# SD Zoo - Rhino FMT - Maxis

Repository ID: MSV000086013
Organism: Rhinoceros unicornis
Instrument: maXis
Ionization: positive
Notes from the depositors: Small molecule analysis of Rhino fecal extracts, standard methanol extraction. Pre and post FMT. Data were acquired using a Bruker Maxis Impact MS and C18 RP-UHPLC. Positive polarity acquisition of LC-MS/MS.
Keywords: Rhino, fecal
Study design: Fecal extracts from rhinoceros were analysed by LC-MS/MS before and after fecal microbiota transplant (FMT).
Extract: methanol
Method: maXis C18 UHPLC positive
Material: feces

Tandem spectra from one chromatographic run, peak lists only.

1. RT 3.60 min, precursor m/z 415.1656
171.0317=37;189.0423=33;209.0480=157;227.0599=534;245.0707=1000;246.0744=113;263.0813=814;264.0814=81;265.0841=36;281.0902=86;413.2514=47

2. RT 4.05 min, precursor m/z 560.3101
209.0825=45;557.3021=55;557.8024=65;560.3115=1000

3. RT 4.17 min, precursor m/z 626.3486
468.2529=34;541.0119=141;559.0167=31;593.3357=41;622.0341=37;623.0320=1000;624.0339=214;626.3486=57

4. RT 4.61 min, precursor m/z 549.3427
123.0396=41;137.0564=58;169.0177=39;175.0288=31;237.1088=36;299.1795=383;300.1839=1000;301.1852=230;302.1935=50;393.1997=31;424.2607=189;425.2665=219;426.2687=78;549.3448=443

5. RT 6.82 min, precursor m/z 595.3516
123.0462=121;137.0613=99;153.0522=58;189.0501=53;237.1138=57;251.0915=51;295.1543=71;321.1511=66;517.2461=51;592.4210=155;593.3359=89;593.4240=61;593.6779=65;595.3578=1000

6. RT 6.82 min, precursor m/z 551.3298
121.0646=68;133.0881=149;144.0790=91;148.0475=65;165.0941=65;169.0841=65;197.0753=73;209.0835=64;237.1127=86;287.1401=65;295.1478=95;365.1596=60;375.1969=60;495.2570=74;497.4128=66;548.3897=268;549.3219=174;549.6566=109;551.3298=1000

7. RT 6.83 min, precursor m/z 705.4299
80.0576=12;89.0603=30;102.0706=13;121.0685=16;123.0820=12;133.0878=29;166.0894=15;177.1359=11;188.1033=12;210.1199=16;223.0983=12;232.1320=15;247.2115=31;283.1267=12;291.2336=26;323.1440=12;407.2145=16;485.2802=13;495.2639=13;662.3885=21;702.4163=26;702.9297=17;703.4487=16;705.4274=1000

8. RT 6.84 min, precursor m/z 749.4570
89.0640=21;121.0672=14;123.0423=13;133.0887=23;165.0949=20;166.0925=14;177.1140=24;225.1211=12;237.1112=21;247.2058=20;291.2400=11;407.2069=11;507.2941=12;746.4594=13;746.9529=17;749.4545=1000

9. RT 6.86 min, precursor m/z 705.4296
89.0611=15;121.0644=20;133.0868=17;144.0782=13;147.0846=12;165.0540=6;165.0915=10;166.0956=8;177.1141=18;197.0877=7;227.1279=8;247.2098=29;267.1270=6;291.2360=27;292.2416=8;349.2007=6;363.1754=7;407.2044=11;451.2349=13;496.2766=9;559.3073=6;639.3917=6;702.4162=13;702.9218=11;703.3779=6;703.4422=11;705.4286=1000

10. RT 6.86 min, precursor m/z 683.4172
80.0550=9;89.0629=12;102.0693=6;121.0700=6;124.0828=12;131.0735=7;133.0865=31;137.0579=10;146.0974=8;149.1002=6;155.1009=6;165.0949=7;177.1145=18;209.0805=8;211.0912=6;235.1320=6;247.2100=25;291.2365=22;310.1809=7;327.1451=9;331.1771=7;351.1783=7;407.2071=10;420.2380=6;471.2680=6;495.2577=7;617.3734=8;620.3361=7;640.3695=14;680.4010=11;681.4311=11;683.4154=1000

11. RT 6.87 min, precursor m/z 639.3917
80.0563=15;89.0627=16;97.0656=12;121.0669=19;124.0839=8;133.0885=22;134.0939=9;137.0593=13;165.0923=9;177.1164=16;193.1269=7;197.0867=10;237.1125=8;247.2088=20;279.1576=7;291.2324=10;295.1586=11;311.1510=11;495.2508=9;596.8298=10;636.3871=11;636.4440=17;636.8812=11;637.2966=9;637.3781=7;639.3887=1000

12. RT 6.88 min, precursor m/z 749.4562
89.0605=37;121.0651=24;123.0438=29;131.0721=25;133.0897=26;144.0827=26;145.1051=19;166.0907=20;177.1136=19;197.0826=22;226.9539=22;291.2349=42;401.2743=20;668.3729=22;746.4409=24;747.4419=39;749.4537=1000

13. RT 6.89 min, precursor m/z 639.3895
71.0873=7;87.0469=8;89.0624=16;121.0686=8;123.0412=6;133.0871=26;144.0809=11;146.1050=7;149.0978=9;166.0883=9;177.1164=18;197.0801=12;209.0798=7;226.0779=7;235.1264=6;247.2073=21;277.1452=6;291.2371=6;293.1402=9;296.1604=7;363.1840=6;407.2049=13;463.2494=7;596.3209=9;596.8311=8;636.3817=22;636.4468=8;636.8561=8;637.3776=6;639.3893=1000

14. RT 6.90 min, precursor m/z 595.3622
87.0449=12;89.0617=26;121.0644=26;124.0874=9;133.0862=10;177.1162=10;179.0713=18;179.1070=9;181.0872=9;193.0844=10;199.0931=10;235.1362=12;237.1127=11;247.2085=23;251.1330=15;252.1264=11;271.1572=16;291.2357=16;297.1347=9;331.1757=10;451.2444=11;551.3129=10;552.3083=14;592.3665=13;592.8549=16;593.3494=9;595.3625=1000

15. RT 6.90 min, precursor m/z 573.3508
123.0439=15;133.0873=35;147.0833=11;177.1130=16;181.0883=13;184.1079=12;221.1194=25;237.1100=25;247.2067=27;255.1318=15;570.3223=18;570.8375=16;571.3092=12;573.3488=1000

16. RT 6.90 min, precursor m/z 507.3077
121.0679=50;135.1161=35;137.0593=54;164.0823=39;175.0294=50;197.0820=35;237.1105=68;295.1566=50;307.1588=34;375.2100=38;505.2948=64;507.3071=1000

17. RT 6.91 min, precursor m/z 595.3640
89.0640=23;121.0654=45;123.0414=34;133.0880=24;135.0794=20;150.0709=13;165.0568=14;179.0716=14;181.0857=13;213.0813=13;223.0958=18;227.1233=20;247.2060=14;293.1439=15;295.1461=16;307.1615=22;339.1729=14;451.2334=22;532.2947=16;592.3557=31;592.4103=25;593.3320=17;595.3618=1000

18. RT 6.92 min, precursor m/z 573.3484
89.0611=23;121.0660=21;123.0438=25;135.0808=25;137.0589=22;165.0946=22;177.1110=20;193.0822=20;197.0817=27;209.0834=18;211.0947=19;223.0939=18;247.2119=18;251.1305=17;254.0867=15;269.1375=16;383.2017=15;385.1455=17;407.2024=30;451.2328=30;570.3532=22;570.8359=19;571.3077=15;573.3471=1000

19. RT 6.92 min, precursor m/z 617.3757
121.0667=27;137.0580=29;144.0800=18;145.0535=19;165.0921=17;175.0308=16;179.0727=20;181.0841=25;195.1012=23;197.0801=23;209.0769=16;287.1458=30;287.9513=28;289.9422=18;292.9257=18;310.9943=17;331.9560=52;351.9680=29;353.9612=22;371.9673=15;393.9772=53;395.9676=21;407.2109=17;411.9856=16;413.9841=73;415.9831=50;455.9893=62;457.9851=15;475.9982=92;477.9908=162;507.2952=15;540.0110=368;558.0234=125;614.3649=30;615.3667=24;617.3737=1000

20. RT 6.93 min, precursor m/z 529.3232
121.0676=28;123.0424=21;123.0820=22;133.0888=35;181.0867=20;209.0820=31;237.1106=31;253.1308=20;255.1225=25;267.1255=29;281.1351=21;353.1838=28;451.2287=22;526.3137=26;527.3046=21;529.3234=1000

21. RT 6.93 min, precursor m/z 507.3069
80.0566=41;121.0675=45;121.1038=35;133.0878=44;147.0820=36;165.0570=29;193.0811=32;209.0808=34;250.1223=30;465.3198=29;482.2831=29;504.2952=38;504.8019=48;505.2980=48;505.3802=30;507.3090=1000

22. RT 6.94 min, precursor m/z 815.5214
123.0440=14;133.0884=9;195.1035=7;223.0798=7;237.1127=10;291.2299=7;299.0216=7;311.1518=8;367.1746=8;381.1987=8;389.1731=7;815.5185=1000

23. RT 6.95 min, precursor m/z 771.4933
163.0769=6;223.0966=7;311.1469=8;371.1647=6;685.3973=6;771.4926=1000

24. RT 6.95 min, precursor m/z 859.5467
133.0898=11;237.1109=10;859.5463=1000

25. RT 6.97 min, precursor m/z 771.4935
123.0435=8;133.0852=6;221.1191=6;237.1107=9;292.1736=5;397.1853=5;768.4356=6;771.4935=1000

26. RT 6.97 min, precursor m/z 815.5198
123.0488=6;183.0693=6;237.1191=8;292.2325=7;311.1518=9;815.5211=1000

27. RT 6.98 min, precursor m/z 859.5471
237.1090=15;307.1563=12;859.5438=1000

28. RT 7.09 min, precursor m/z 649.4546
123.0422=30;197.0819=38;235.0955=28;369.1927=34;646.3933=104;646.9048=27;647.4136=50;649.4576=1000

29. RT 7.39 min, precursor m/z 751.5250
123.0425=41;137.0601=39;175.0271=32;209.0804=48;237.1102=42;253.1092=53;269.1474=31;333.1792=30;439.2396=30;751.5266=1000

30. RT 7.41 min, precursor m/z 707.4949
123.0436=27;209.0803=25;271.1228=20;293.1693=24;311.1504=18;327.1783=18;705.4110=19;707.4968=1000

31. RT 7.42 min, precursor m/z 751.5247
409.2187=34;425.2212=37;751.5255=1000

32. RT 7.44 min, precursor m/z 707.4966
123.0440=46;138.0642=33;237.1150=47;253.1047=47;291.2403=51;295.1246=33;341.1658=34;705.4362=38;707.4977=1000

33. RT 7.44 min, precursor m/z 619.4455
168.0072=29;245.9407=24;267.9435=29;269.9393=53;287.9521=25;289.9501=40;290.0072=23;291.9346=28;309.9546=28;331.9586=106;333.9543=33;351.9599=55;352.9443=24;353.9573=44;393.9758=137;395.9716=33;413.9807=95;415.9763=115;455.9896=152;457.9859=48;475.9958=167;477.9933=293;478.9838=35;540.0111=749;541.0156=35;558.0247=256;602.0298=23;619.4463=1000

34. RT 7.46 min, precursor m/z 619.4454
123.0424=30;125.9921=44;195.1020=30;206.9714=23;245.9381=33;269.9410=38;289.9495=33;290.9256=37;291.9406=47;311.9508=42;329.9606=61;331.9549=108;333.9529=42;336.9545=25;349.9689=53;351.9648=81;353.9575=56;373.9633=28;393.9745=207;395.9693=56;411.9804=28;413.9791=103;414.9749=40;415.9802=115;416.9671=29;455.9934=170;457.9867=53;475.9981=175;477.9937=304;478.9834=34;540.0114=745;541.0186=59;558.0231=275;559.0225=23;602.0276=30;619.4434=1000

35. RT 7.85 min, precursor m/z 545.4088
123.0425=83;123.0802=32;164.9278=29;165.0541=56;175.0332=35;195.1001=41;197.0788=40;209.0815=108;235.1319=38;295.1446=35;325.1629=32;329.1760=29;545.4064=1000

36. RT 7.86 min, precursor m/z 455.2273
121.0647=288;123.0444=374;137.0575=1000;163.0714=338;165.0555=307;181.0857=402;195.0676=244;209.0790=435;225.0755=255;237.1129=565;251.1258=216;295.1526=263;452.2635=216

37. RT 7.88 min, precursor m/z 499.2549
93.0737=213;111.0830=232;121.1005=270;123.0426=1000;137.0595=230;151.0750=215;181.0870=275;183.0604=211;191.1060=239;193.0834=215;195.1011=583;197.0816=201;209.0771=251;223.0986=313;235.0950=230;235.1309=342;237.1144=875;251.0882=199;255.1205=239;295.1551=404;309.1320=309;311.1495=419;351.1812=359;369.1984=237;497.2871=335

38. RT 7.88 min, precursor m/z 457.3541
123.0421=70;135.0826=20;137.0545=31;139.0722=20;169.0481=18;179.0718=22;181.0842=25;182.0878=20;183.0639=22;209.0759=27;211.1071=20;213.1131=18;235.1317=31;237.1077=37;255.1194=19;295.1562=33;324.1519=20;457.3544=1000

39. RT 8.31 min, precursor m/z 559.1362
123.0448=144;123.0839=44;163.0787=48;177.0895=46;181.0855=149;193.0875=77;195.1011=71;197.0767=81;209.0792=43;223.0663=46;223.1099=48;235.1299=62;237.1135=118;238.1178=72;251.1247=43;267.1194=69;295.1507=70;297.1524=43;309.1682=56;323.1835=43;353.1966=66;557.2986=57;557.4145=50;559.1375=1000

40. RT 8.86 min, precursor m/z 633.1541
95.0476=32;123.0434=119;137.0592=46;138.0661=33;158.9577=43;179.1037=40;181.0825=78;183.0690=39;195.1047=49;197.0802=148;209.0801=49;223.0641=34;225.0712=41;237.1144=98;255.1255=64;263.1342=33;267.1188=30;293.1369=37;295.1467=31;309.1685=37;311.1480=44;317.1009=32;325.1635=35;329.1559=74;369.1841=47;631.2830=31;631.3365=37;631.4107=38;631.4989=32;633.1531=1000
